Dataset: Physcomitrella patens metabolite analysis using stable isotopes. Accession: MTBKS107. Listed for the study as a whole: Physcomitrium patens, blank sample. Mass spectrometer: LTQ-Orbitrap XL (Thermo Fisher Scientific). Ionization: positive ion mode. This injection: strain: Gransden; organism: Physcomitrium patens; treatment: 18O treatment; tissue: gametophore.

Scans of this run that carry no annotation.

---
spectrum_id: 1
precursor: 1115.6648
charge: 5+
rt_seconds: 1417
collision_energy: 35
mz: [1352.845, 1353.584, 1081.410, 1365.509, 1369.076, 1357.054, 1348.298, 1082.430, 1279.366, 1364.784]
ab: [100, 86, 66, 55, 49, 47, 42, 41, 40, 38]

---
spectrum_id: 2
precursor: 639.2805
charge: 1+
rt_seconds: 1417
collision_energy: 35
mz: [621.255, 620.404, 619.332, 611.281, 593.343, 502.322, 591.374, 474.244, 610.473, 484.363]
ab: [100, 24, 17, 13, 11, 8, 8, 6, 5, 5]

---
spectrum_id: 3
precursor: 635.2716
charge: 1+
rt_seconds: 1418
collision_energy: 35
mz: [617.254, 589.299, 607.381, 498.230, 472.227, 480.217]
ab: [100, 14, 11, 5, 5, 4]

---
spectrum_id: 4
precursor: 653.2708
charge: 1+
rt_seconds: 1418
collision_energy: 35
mz: [635.146, 607.386, 633.240]
ab: [100, 7, 4]

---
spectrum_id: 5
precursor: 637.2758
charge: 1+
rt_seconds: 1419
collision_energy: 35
mz: [619.296, 617.232, 618.403, 620.268, 609.265, 591.323, 607.257, 589.246, 472.241, 608.255]
ab: [100, 78, 53, 29, 19, 14, 13, 13, 10, 6]

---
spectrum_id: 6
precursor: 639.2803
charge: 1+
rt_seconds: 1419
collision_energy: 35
mz: [621.313, 620.433, 611.276, 619.267, 593.424, 591.221, 474.268, 502.233, 618.525, 610.387]
ab: [100, 33, 22, 19, 14, 13, 8, 8, 6, 6]

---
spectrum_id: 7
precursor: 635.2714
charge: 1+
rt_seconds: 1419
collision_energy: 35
mz: [617.214, 589.284, 607.278, 472.263, 498.183, 454.304, 480.370, 470.167]
ab: [100, 18, 18, 7, 4, 4, 4, 3]

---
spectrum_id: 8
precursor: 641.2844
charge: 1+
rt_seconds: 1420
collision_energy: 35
mz: [623.271, 621.330, 613.282, 622.369, 593.332, 476.267, 612.495, 504.312, 620.499, 595.265]
ab: [100, 37, 22, 17, 17, 11, 10, 9, 8, 7]

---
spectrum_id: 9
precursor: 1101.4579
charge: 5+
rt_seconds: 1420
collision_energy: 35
mz: [1335.182, 1347.196, 1336.057, 1339.289, 1067.440, 1078.316, 1351.154, 1068.062, 1315.146, 1072.367]
ab: [100, 44, 42, 36, 33, 30, 29, 27, 24, 19]

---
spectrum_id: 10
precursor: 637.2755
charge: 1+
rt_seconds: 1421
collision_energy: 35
mz: [619.237, 617.274, 618.265, 620.228, 609.286, 607.222, 591.257, 589.230, 472.256, 608.377]
ab: [100, 69, 35, 23, 19, 17, 14, 13, 8, 7]

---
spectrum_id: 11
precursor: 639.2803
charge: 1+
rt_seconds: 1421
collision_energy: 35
mz: [621.283, 620.440, 611.278, 619.299, 593.238, 591.199, 474.227, 610.439, 502.300, 476.348]
ab: [100, 34, 27, 23, 15, 14, 11, 10, 6, 6]

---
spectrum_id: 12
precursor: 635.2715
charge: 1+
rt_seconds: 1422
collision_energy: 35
mz: [617.234, 607.241, 589.243, 472.258, 498.134, 480.279, 454.263, 470.201]
ab: [100, 23, 20, 9, 5, 4, 4, 3]

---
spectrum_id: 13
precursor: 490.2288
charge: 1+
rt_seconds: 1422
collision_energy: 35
mz: [207.064, 472.744, 225.211, 455.220, 471.775, 437.138, 230.974, 454.442, 151.089, 249.019]
ab: [100, 71, 54, 17, 11, 11, 8, 7, 7, 4]

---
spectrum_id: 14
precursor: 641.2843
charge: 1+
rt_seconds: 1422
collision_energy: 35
mz: [623.283, 621.275, 613.340, 593.339, 622.389, 476.265, 620.431, 612.375, 595.296, 504.275]
ab: [100, 41, 30, 21, 19, 13, 9, 9, 8, 7]

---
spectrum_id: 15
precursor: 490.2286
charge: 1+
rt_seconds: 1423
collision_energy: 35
mz: [207.094, 472.700, 225.058, 454.905, 179.173, 436.961, 151.174, 231.130, 249.071]
ab: [100, 71, 56, 18, 14, 12, 6, 5, 3]

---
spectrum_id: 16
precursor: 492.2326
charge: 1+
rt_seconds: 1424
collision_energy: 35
mz: [474.702, 207.093, 227.041, 209.219, 456.963, 179.102, 473.772, 439.014, 231.004, 448.432]
ab: [100, 71, 70, 56, 29, 21, 18, 13, 9, 6]

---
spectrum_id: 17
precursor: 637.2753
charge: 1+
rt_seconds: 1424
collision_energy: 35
mz: [619.315, 618.442, 609.285, 591.337, 617.218, 474.223, 472.183, 589.272, 608.490, 500.236]
ab: [100, 24, 20, 18, 11, 8, 6, 6, 5, 5]

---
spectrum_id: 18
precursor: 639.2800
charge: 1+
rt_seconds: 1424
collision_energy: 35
mz: [621.295, 620.671, 619.264, 611.341, 593.296, 591.329, 474.218, 610.390, 502.304, 476.236]
ab: [100, 44, 28, 26, 15, 14, 10, 8, 7, 6]

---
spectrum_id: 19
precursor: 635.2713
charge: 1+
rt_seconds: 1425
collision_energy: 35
mz: [617.294, 589.374, 607.203, 472.235, 480.323, 454.317, 498.131, 470.214]
ab: [100, 19, 17, 10, 4, 4, 4, 3]

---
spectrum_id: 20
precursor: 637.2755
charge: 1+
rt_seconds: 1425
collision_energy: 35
mz: [619.281, 617.249, 618.280, 620.222, 609.268, 589.232, 607.193, 591.317, 472.236, 474.250]
ab: [100, 72, 38, 22, 14, 13, 13, 12, 10, 7]

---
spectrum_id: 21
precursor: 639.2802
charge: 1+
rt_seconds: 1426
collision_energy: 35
mz: [621.299, 620.472, 619.289, 611.237, 593.293, 591.220, 474.266, 502.237, 484.244, 476.286]
ab: [100, 32, 23, 22, 14, 14, 9, 5, 5, 5]

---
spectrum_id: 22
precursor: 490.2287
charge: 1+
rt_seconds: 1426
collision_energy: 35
mz: [207.028, 472.714, 225.141, 454.971, 179.218, 437.123, 471.480, 231.018, 249.113, 151.094]
ab: [100, 75, 63, 21, 16, 11, 8, 7, 7, 6]

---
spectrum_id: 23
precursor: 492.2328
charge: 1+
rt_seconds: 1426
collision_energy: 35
mz: [474.682, 207.066, 209.105, 227.180, 457.115, 179.087, 439.092, 473.348, 225.036, 231.063]
ab: [100, 59, 58, 55, 21, 19, 13, 8, 7, 7]

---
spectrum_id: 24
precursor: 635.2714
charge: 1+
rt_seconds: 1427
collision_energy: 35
mz: [617.266, 589.377, 607.210, 472.290, 480.305, 498.144]
ab: [100, 14, 12, 6, 5, 5]

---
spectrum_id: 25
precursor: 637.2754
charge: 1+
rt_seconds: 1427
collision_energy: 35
mz: [619.267, 617.264, 618.245, 620.247, 609.174, 589.256, 591.264, 607.203, 472.292, 590.302]
ab: [100, 81, 38, 21, 11, 10, 9, 9, 8, 5]

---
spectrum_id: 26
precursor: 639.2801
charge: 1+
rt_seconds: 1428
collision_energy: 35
mz: [621.294, 620.477, 619.446, 611.295, 593.299, 591.231, 474.254, 502.370, 610.378, 484.382]
ab: [100, 27, 26, 14, 11, 11, 7, 6, 6, 5]

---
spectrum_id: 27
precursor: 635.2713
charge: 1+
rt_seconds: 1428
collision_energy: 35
mz: [617.233, 589.300, 607.296, 480.219, 472.237, 498.161, 468.171]
ab: [100, 12, 9, 5, 5, 4, 4]

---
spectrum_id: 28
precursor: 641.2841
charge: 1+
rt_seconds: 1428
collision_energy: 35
mz: [623.278, 621.308, 622.469, 593.272, 613.375, 476.280, 620.366, 612.460, 504.284, 595.385]
ab: [100, 38, 36, 15, 14, 10, 8, 7, 7, 6]

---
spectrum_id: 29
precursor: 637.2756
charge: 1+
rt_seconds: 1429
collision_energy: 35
mz: [619.260, 617.294, 618.339, 620.340, 609.350, 591.324, 589.221, 607.168, 472.301, 470.262]
ab: [100, 89, 40, 30, 11, 10, 10, 9, 7, 5]

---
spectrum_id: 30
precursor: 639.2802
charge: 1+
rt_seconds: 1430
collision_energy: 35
mz: [621.284, 620.417, 619.292, 611.357, 591.202, 593.339, 474.202, 610.510, 502.203, 484.277]
ab: [100, 39, 24, 13, 11, 9, 7, 7, 6, 6]
